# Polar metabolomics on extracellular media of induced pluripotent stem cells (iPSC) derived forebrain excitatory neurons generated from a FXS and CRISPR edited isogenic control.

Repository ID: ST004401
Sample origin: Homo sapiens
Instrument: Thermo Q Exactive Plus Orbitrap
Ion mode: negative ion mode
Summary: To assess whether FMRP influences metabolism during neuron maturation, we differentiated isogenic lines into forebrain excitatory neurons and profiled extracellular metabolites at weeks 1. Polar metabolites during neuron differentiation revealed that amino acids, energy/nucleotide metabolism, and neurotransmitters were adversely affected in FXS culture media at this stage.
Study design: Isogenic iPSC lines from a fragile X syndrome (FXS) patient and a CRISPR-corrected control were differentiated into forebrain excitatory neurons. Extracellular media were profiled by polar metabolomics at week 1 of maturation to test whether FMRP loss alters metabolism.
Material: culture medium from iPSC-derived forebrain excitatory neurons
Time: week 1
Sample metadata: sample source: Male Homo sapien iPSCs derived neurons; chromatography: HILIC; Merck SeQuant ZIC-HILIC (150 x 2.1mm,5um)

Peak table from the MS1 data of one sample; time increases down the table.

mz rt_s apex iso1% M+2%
113.023 78 4.2e4 - -
153.041 78 3.9e4 - -
217.109 78 3.7e4 - -
129.030 78 3.3e4 - -
142.050 78 3.2e4 - -
164.071 79 5.0e4 - -
148.014 79 3.7e4 - -
214.092 82 4.6e4 - -
135.044 82 4.2e4 - -
109.051 84 5.6e4 - -
132.030 84 4.3e4 - -
165.018 84 4.2e4 - -
106.004 84 3.5e4 - -
85.003 85 4.8e4 - -
121.003 87 8.2e4 - -
197.058 87 7.7e4 - -
164.057 87 6.9e4 - -
176.065 87 6.6e4 - -
220.084 87 6.6e4 - -
201.041 87 6.4e4 - -
168.077 87 6.3e4 - -
216.052 87 6.2e4 - -
124.039 87 5.1e4 - -
163.025 87 4.9e4 - -
165.030 87 4.7e4 - -
181.072 87 4.7e4 - -
173.065 87 4.6e4 - -
71.013 87 4.4e4 - -
190.081 87 4.3e4 - -
77.013 87 3.9e4 - -
169.061 87 3.6e4 - -
151.039 87 3.6e4 - -
162.041 87 3.5e4 - -
136.039 87 3.4e4 - -
120.043 87 3.3e4 - -
163.014 87 3.3e4 - -
235.083 87 3.0e4 - -
147.075 88 4.3e4 - -
84.044 89 5.2e4 - -
99.925 89 3.9e4 - -
88.039 91 5.6e4 - -
126.055 91 3.5e4 - -
119.975 91 3.1e4 - -
106.036 92 7.0e4 - -
137.940 92 4.8e4 - -
95.979 92 4.6e4 - -
170.082 92 3.3e4 - -
268.925 92 2.9e4 - -
182.056 94 4.9e4 - -
164.071 94 3.5e4 - -
167.045 94 3.1e4 - -
129.045 95 4.6e4 - -
103.029 95 4.3e4 - -
123.038 95 3.9e4 - -
172.957 97 6.3e4 - -
205.109 97 4.0e4 - -
173.065 97 3.4e4 - -
165.091 98 5.8e4 - -
90.970 98 5.7e4 - -
199.098 98 5.2e4 - -
148.014 98 4.6e4 - -
145.059 98 4.4e4 - -
161.035 98 3.8e4 - -
180.041 100 6.0e4 - -
85.039 100 5.7e4 - -
109.051 100 5.7e4 - -
208.062 100 4.5e4 - -
126.055 100 4.0e4 - -
156.041 100 3.6e4 - -
211.082 100 3.5e4 - -
204.052 100 3.5e4 - -
178.081 100 3.3e4 - -
191.118 100 3.1e4 - -
217.084 101 6.2e4 - -
112.003 101 5.3e4 - -
93.019 101 4.9e4 - -
221.068 101 4.4e4 - -
163.014 101 3.9e4 - -
136.039 101 3.5e4 - -
160.014 101 3.3e4 - -
192.077 103 6.4e4 - -
121.003 103 6.1e4 - -
194.057 103 4.8e4 - -
163.025 103 4.1e4 - -
163.050 103 3.9e4 - -
135.044 103 3.6e4 - -
94.037 104 4.6e4 - -
185.154 104 3.6e4 - -
112.984 106 4.0e4 - -
71.013 106 3.3e4 - -
113.023 106 3.0e4 - -
165.018 107 5.9e4 - -
95.979 107 4.0e4 - -
117.020 108 2.0e5 - -
227.105 108 1.4e5 - -
106.044 108 8.4e4 - -
186.067 108 7.8e4 - -
164.065 108 6.5e4 - -
199.098 108 5.8e4 - -
175.025 108 5.6e4 - -
186.041 108 5.4e4 - -
93.019 108 4.6e4 - -
211.062 108 4.5e4 - -
192.088 108 4.5e4 - -
106.004 108 4.4e4 - -
157.086 108 4.3e4 - -
165.030 108 4.0e4 - -
188.046 108 4.0e4 - -
236.079 108 3.4e4 - -
143.070 108 3.3e4 - -
90.970 110 4.8e4 - -
290.030 110 3.0e4 - -
117.020 113 2.1e5 - -
353.201 113 5.7e4 18 -
125.071 113 5.5e4 - -
194.056 113 5.1e4 - -
127.014 113 4.7e4 - -
99.055 113 4.6e4 - -
109.051 113 4.5e4 - -
190.081 113 4.1e4 - -
151.039 113 3.2e4 - -
309.175 113 1.3e5 24 -
350.126 113 3.3e4 - -
279.164 113 2.9e4 - -
106.036 114 8.1e4 - -
109.003 114 7.3e4 - -
214.109 114 6.9e4 - -
145.059 114 5.6e4 - -
174.086 114 5.1e4 - -
123.038 114 4.9e4 - -
85.003 114 4.9e4 - -
142.050 114 4.4e4 - -
112.003 114 4.4e4 - -
168.077 114 4.0e4 - -
223.028 114 4.0e4 - -
163.070 114 3.9e4 - -
154.025 114 3.8e4 - -
103.029 114 3.7e4 - -
283.138 114 3.5e4 - -
178.025 114 3.4e4 - -
147.019 114 3.3e4 - -
235.083 114 2.9e4 - -
275.169 116 3.4e4 - -
313.079 116 3.2e4 - -
269.132 117 1.3e5 - -
239.060 117 6.2e4 - -
279.233 117 3.8e4 - -
447.135 117 4.5e4 23 -
117.020 119 1.6e5 - -
241.217 119 1.0e5 - -
249.186 119 9.2e4 24 -
225.186 119 6.3e4 - -
353.049 119 5.2e4 - -
113.023 119 4.9e4 - -
249.078 119 4.0e4 - -
437.241 119 3.9e4 - -
530.104 119 5.2e4 - -
494.145 119 3.3e4 - -
239.202 119 3.0e4 - -
213.185 120 1.1e5 - -
269.213 120 8.1e4 - -
115.039 120 6.7e4 - -
297.244 120 5.4e4 17 -
129.045 120 4.4e4 - -
88.039 120 4.3e4 - -
295.228 122 6.9e4 - -
271.132 122 5.8e4 - -
299.259 122 5.1e4 - -
171.030 122 4.2e4 - -
311.223 122 3.9e4 - -
254.069 122 3.7e4 - -
311.114 122 3.6e4 - -
266.080 122 3.2e4 - -
277.121 122 3.2e4 - -
270.135 122 3.0e4 - -
569.057 122 1.0e5 - -
269.140 123 1.9e5 - -
253.217 123 9.4e4 - -
313.239 123 4.5e4 - -
241.072 123 1.5e5 - -
135.044 124 7.6e4 - -
271.228 125 7.9e4 - -
185.154 126 2.2e5 - -
472.139 126 2.2e5 - -
211.134 126 1.5e5 - -
490.111 126 1.9e5 - -
367.065 126 1.8e5 - -
469.459 126 1.6e5 - -
104.141 127 2.3e5 - -
117.284 127 1.9e5 - -
463.240 127 1.1e5 - -
469.466 127 1.0e5 - -
484.124 127 2.4e5 - -
482.109 127 2.0e5 - -
632.201 127 1.1e5 - -
253.145 129 2.4e5 - -
97.162 129 1.3e5 - -
468.804 129 1.2e5 - -
359.190 129 8.9e4 - -
679.218 129 1.4e5 - -
263.033 129 1.2e5 - -
229.084 130 1.5e5 - -
380.076 130 1.2e5 - -
189.089 130 1.2e5 - -
279.028 130 6.0e4 - -
454.115 131 2.0e5 - -
158.126 131 1.4e5 - -
165.040 131 1.4e5 - -
216.052 131 6.4e4 - -
117.020 133 2.0e5 - -
468.224 133 1.7e5 - -
94.029 133 1.6e5 - -
92.032 133 1.2e5 - -
149.071 133 8.8e4 - -
226.084 133 5.6e4 - -
421.073 133 4.3e4 - -
106.036 134 1.1e5 - -
163.112 134 7.2e4 - -
281.044 134 5.9e4 - -
205.092 136 2.1e5 - -
151.061 136 1.6e5 - -
238.109 136 1.0e5 - -
180.077 136 9.0e4 - -
88.047 136 8.5e4 - -
220.084 136 8.2e4 - -
123.066 136 7.8e4 - -
164.071 136 6.6e4 - -
107.060 136 5.6e4 - -
256.084 136 4.7e4 - -
269.213 136 4.2e4 - -
277.018 136 4.1e4 - -
329.234 136 4.0e4 - -
163.076 137 2.4e5 - -
301.145 137 9.4e4 19 -
135.038 137 8.7e4 - -
116.034 137 7.9e4 - -
73.016 137 7.8e4 - -
137.071 137 7.2e4 - -
76.987 137 7.1e4 - -
92.013 137 6.2e4 - -
188.082 137 5.7e4 - -
168.041 137 5.7e4 - -
199.081 137 4.0e4 - -
273.135 137 3.8e4 - -
456.131 137 9.6e4 - -
117.020 139 2.3e5 - -
148.062 139 1.7e5 - -
375.181 139 1.3e5 23 -
197.083 139 1.1e5 - -
122.071 139 9.9e4 - -
106.043 139 9.6e4 - -
190.062 139 9.3e4 - -
207.088 139 8.5e4 - -
141.066 139 8.5e4 - -
118.004 139 8.4e4 - -
164.065 139 7.5e4 - -
181.051 139 7.3e4 - -
195.067 139 7.3e4 - -
215.105 139 7.1e4 - -
178.073 139 7.0e4 - -
72.992 139 6.7e4 - -
174.041 139 6.5e4 - -
217.084 139 6.4e4 - -
199.098 139 6.4e4 - -
110.071 139 6.2e4 - -
351.033 139 6.1e4 - -
214.109 139 6.1e4 - -
103.029 139 6.0e4 - -
93.027 139 5.6e4 - -
124.059 139 5.6e4 - -
141.020 139 5.4e4 - -
343.132 139 5.3e4 - -
170.072 139 5.2e4 - -
112.003 139 5.2e4 - -
182.056 139 5.0e4 - -
273.111 139 4.8e4 - -
173.065 139 4.7e4 - -
530.103 139 4.5e4 - -
228.205 139 4.4e4 - -
130.929 139 4.4e4 - -
256.095 139 4.3e4 - -
277.156 139 4.2e4 - -
94.040 140 1.2e5 - -
115.014 140 1.1e5 - -
123.030 140 1.1e5 - -
146.046 140 7.9e4 - -
187.081 140 7.6e4 - -
151.070 140 7.0e4 - -
126.030 140 6.5e4 - -
155.045 140 6.3e4 - -
85.003 140 5.6e4 - -
164.057 140 5.3e4 - -
152.082 140 5.1e4 - -
123.038 140 4.9e4 - -
192.077 140 4.9e4 - -
186.042 140 4.7e4 - -
148.014 140 4.3e4 - -
241.072 140 3.8e4 - -
226.092 140 3.5e4 - -
292.132 140 3.1e4 - -
440.098 140 1.6e5 - -
115.050 141 1.4e5 - -
84.019 141 1.0e5 - -
100.998 141 9.7e4 - -
100.003 141 7.6e4 - -
125.071 141 6.9e4 - -
399.108 141 5.0e4 - -
124.039 141 4.9e4 - -
99.055 141 4.9e4 - -
127.050 143 1.3e5 - -
221.104 143 6.9e4 - -
79.956 143 6.1e4 - -
166.017 143 5.9e4 - -
107.049 143 4.4e4 - -
185.154 143 3.8e4 - -
78.958 144 9.4e4 - -
215.057 144 7.5e4 - -
99.008 144 3.7e4 - -
397.830 144 3.5e4 - -
301.121 144 3.4e4 - -
241.108 144 3.1e4 - -
398.337 144 3.0e4 - -
122.975 146 1.0e5 - -
134.894 146 8.8e4 - -
482.070 146 7.8e4 - -
185.027 146 7.4e4 - -
106.980 146 6.9e4 - -
227.093 146 6.5e4 - -
93.019 146 6.4e4 - -
127.075 146 6.3e4 - -
152.001 146 6.3e4 - -
228.160 146 5.9e4 - -
87.041 146 5.1e4 - -
94.037 146 4.6e4 - -
229.108 146 4.6e4 - -
255.088 146 4.1e4 - -
197.058 146 4.0e4 - -
226.092 146 3.5e4 - -
498.013 146 2.4e5 21 7
350.028 146 9.5e4 - -
186.113 147 2.2e5 - -
154.086 147 8.6e4 - -
264.147 147 6.7e4 - -
112.984 147 5.1e4 - -
216.052 147 3.9e4 - -
249.150 147 3.2e4 - -
240.143 147 3.1e4 - -
273.125 147 2.2e5 18 -
458.145 147 8.0e4 18 -
684.221 147 3.5e4 - -
431.229 147 3.2e4 - -
466.114 147 3.2e4 - -
213.963 149 2.4e5 - -
171.102 149 1.4e5 - -
379.140 149 8.6e4 - -
157.086 149 7.6e4 - -
360.239 149 3.7e4 - -
155.045 149 3.6e4 - -
111.008 149 3.5e4 - -
231.124 149 2.9e4 - -
236.093 149 4.2e4 - -
242.566 150 9.1e4 - -
137.071 150 6.9e4 - -
261.134 150 4.8e4 - -
92.013 150 4.8e4 - -
245.116 150 3.7e4 - -
281.108 150 8.8e4 - -
116.901 151 1.5e5 - -
118.898 151 1.4e5 - -
150.041 151 5.6e4 - -
126.055 151 4.9e4 - -
118.945 153 6.0e4 - -
324.798 153 3.5e4 - -
221.068 153 2.9e4 - -
118.899 154 1.7e5 - -
226.891 154 1.7e5 - -
167.057 154 1.2e5 - -
92.927 154 8.9e4 - -
168.049 154 7.1e4 - -
219.088 154 7.0e4 - -
94.924 154 6.9e4 - -
118.861 154 6.8e4 - -
153.041 154 5.8e4 - -
217.084 154 5.4e4 - -
186.067 154 4.2e4 - -
163.070 154 4.1e4 - -
454.046 154 3.6e4 - -
326.796 154 3.1e4 - -
561.989 155 4.8e4 23 57
559.992 155 4.8e4 - -
188.082 156 5.4e4 - -
141.030 156 5.3e4 - -
71.012 156 4.4e4 - -
233.104 156 3.9e4 - -
128.071 156 3.9e4 - -
94.037 156 3.8e4 - -
250.094 156 3.7e4 - -
84.044 156 3.7e4 - -
292.132 156 3.5e4 - -
291.112 156 3.3e4 - -
